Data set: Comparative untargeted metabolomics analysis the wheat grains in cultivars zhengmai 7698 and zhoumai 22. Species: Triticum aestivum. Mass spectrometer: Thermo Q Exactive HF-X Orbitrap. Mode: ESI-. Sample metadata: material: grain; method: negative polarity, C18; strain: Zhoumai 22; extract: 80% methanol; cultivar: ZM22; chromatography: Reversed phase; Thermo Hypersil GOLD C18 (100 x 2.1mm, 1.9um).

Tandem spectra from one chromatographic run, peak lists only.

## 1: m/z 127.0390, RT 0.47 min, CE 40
56.5651|860,69.2360|1000,97.2640|842

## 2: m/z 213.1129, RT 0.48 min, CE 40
57.6149|854,81.2219|902,84.7908|939,90.4808|995,97.7156|900,183.3922|1000

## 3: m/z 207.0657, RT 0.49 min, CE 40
85.0089|283,85.0285|261,161.0467|1000,192.0453|325,207.0668|428

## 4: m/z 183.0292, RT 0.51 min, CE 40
80.9158|82,83.0131|24,83.0245|49,87.9243|21,92.9189|22,94.9159|1000
97.0036|22,108.8996|39,111.0075|59,112.0036|26,112.0143|64,116.9947|94
126.9563|38,137.9060|23,138.9073|51,152.8961|22,153.0094|33

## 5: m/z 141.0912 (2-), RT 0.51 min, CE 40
59.4660|433,73.7608|488,76.9506|433,76.9896|424,92.6123|525,118.7152|495
118.8777|423,123.0449|484,134.3654|547,218.7299|555,218.7663|807,221.5753|1000
221.5975|918

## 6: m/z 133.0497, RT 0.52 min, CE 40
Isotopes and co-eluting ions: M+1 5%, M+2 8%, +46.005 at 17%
54.0095|854,64.7521|1000,94.7795|863,103.8114|851

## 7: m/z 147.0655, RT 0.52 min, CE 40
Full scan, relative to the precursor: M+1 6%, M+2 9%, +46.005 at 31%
50.1283|416,50.6771|455,62.3606|568,62.3641|388,99.3768|420,118.9661|1000
130.1751|455

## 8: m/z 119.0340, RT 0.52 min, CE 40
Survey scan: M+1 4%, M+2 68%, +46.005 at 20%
56.2079|907,73.7750|779,110.3960|1000,116.9365|834

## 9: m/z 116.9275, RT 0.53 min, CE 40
89.0328|52,99.9248|217,103.9196|44,116.9274|1000

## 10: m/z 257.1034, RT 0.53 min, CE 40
59.0130|27,99.0449|29,100.9534|87,101.9936|24,110.9756|82,116.9287|30
122.9688|135,138.9638|292,144.9442|88,144.9594|35,154.9587|117,166.9588|316
182.9540|469,188.9344|51,189.0786|34,210.9057|31,210.9284|46,210.9492|1000
216.9921|26,217.0279|32,228.9598|306

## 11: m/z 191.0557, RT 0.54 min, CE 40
58.9577|75,87.9241|132,102.9476|1000,103.9191|28,111.0076|38,146.9376|423

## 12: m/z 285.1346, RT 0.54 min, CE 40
78.9583|500,110.9106|316,120.9622|379,126.9037|267,127.0790|276,146.9614|565
148.9579|1000,154.9001|734,174.9569|472,216.9476|479,216.9695|715,256.9269|352

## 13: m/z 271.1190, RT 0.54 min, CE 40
59.0131|146,99.9251|122,118.9653|105,136.9858|330,146.9616|191,152.9795|521
168.9759|119,180.9767|370,196.9698|451,219.2222|393,219.2482|204,224.9649|1000
242.9759|515

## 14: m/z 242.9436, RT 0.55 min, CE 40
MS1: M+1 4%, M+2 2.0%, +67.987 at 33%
118.9651|138,146.9602|706,174.9553|1000

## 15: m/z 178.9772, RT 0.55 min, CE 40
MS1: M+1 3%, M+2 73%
59.0127|32,71.0126|25,73.0281|21,80.9155|24,87.0074|20,89.0232|24
90.9235|27,90.9970|366,122.9582|107,134.9135|22,134.9870|1000,150.9533|350
164.0105|27,178.9773|335

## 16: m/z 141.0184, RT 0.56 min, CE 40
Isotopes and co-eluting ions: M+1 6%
62.4017|1000,86.7810|507,104.1547|555,132.8100|510

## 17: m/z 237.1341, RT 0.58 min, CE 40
59.0131|394,62.0915|302,67.9177|301,103.9201|365,116.9284|275,176.9980|260
237.1379|1000

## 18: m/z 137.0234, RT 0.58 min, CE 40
57.0088|762,98.0409|1000,132.9265|817

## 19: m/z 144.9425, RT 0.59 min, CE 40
62.4156|1000,75.1311|593,99.0811|575,122.6572|572,126.4864|556

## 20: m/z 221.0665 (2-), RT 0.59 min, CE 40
51.6592|100,53.6059|103,53.6132|99,56.4121|120,59.0127|131,82.5870|111
92.9951|153,105.4166|99,158.9235|103,166.4136|106,174.9197|410,176.9347|125
191.0007|420,192.9283|1000,202.8893|147,202.9159|184,206.0222|777,300.9959|152
358.3365|113

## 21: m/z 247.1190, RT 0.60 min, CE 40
112.9853|324,116.9284|1000,158.9754|245,172.8854|333,190.9336|268,200.8835|290
200.9226|223,226.9970|227,247.1209|604

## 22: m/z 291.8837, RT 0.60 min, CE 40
54.0615|75,103.9196|130,113.1464|78,215.0556|1000,289.2262|84

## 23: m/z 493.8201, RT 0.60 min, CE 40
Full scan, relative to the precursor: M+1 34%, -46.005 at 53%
162.0939|294,213.8133|1000,213.8543|567,213.8638|692,249.2004|332,277.1573|293
293.7311|354,300.9742|337,370.0150|337,446.2259|338

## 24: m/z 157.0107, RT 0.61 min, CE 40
59.0129|36,68.9976|25,71.0130|22,85.0288|45,87.0084|20,88.9877|39
89.0232|1000,95.0500|22,96.9599|54,96.9691|26,96.9933|22,111.0086|27
113.0241|23,113.0608|57,115.0041|52,116.9490|24,127.0042|56,128.8992|87
129.0052|38,139.0039|22,139.0403|20,139.8923|30,157.0147|87

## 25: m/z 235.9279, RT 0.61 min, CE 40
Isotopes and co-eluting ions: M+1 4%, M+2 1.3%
52.6334|342,62.3440|327,64.2955|312,90.6502|303,103.9199|627,105.5570|389
115.6113|362,216.9930|571,217.5627|468,221.5860|1000,225.6706|350

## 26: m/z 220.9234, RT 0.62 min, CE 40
53.9290|94,54.9934|101,58.9081|111,92.9950|124,163.0049|145,174.9201|443
176.9342|112,191.0005|333,192.9285|1000,202.9158|194,206.0243|414,220.9236|615

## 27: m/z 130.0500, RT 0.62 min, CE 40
109.6326|1000

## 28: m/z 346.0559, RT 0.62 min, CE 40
53.0531|200,78.9584|816,90.9373|206,96.9691|295,134.0473|213,150.8136|206
220.0051|1000,300.9940|315,346.0607|562

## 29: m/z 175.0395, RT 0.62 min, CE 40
118.9652|319,146.9603|1000,160.9761|20

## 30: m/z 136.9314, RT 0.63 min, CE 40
60.4603|692,113.6795|1000
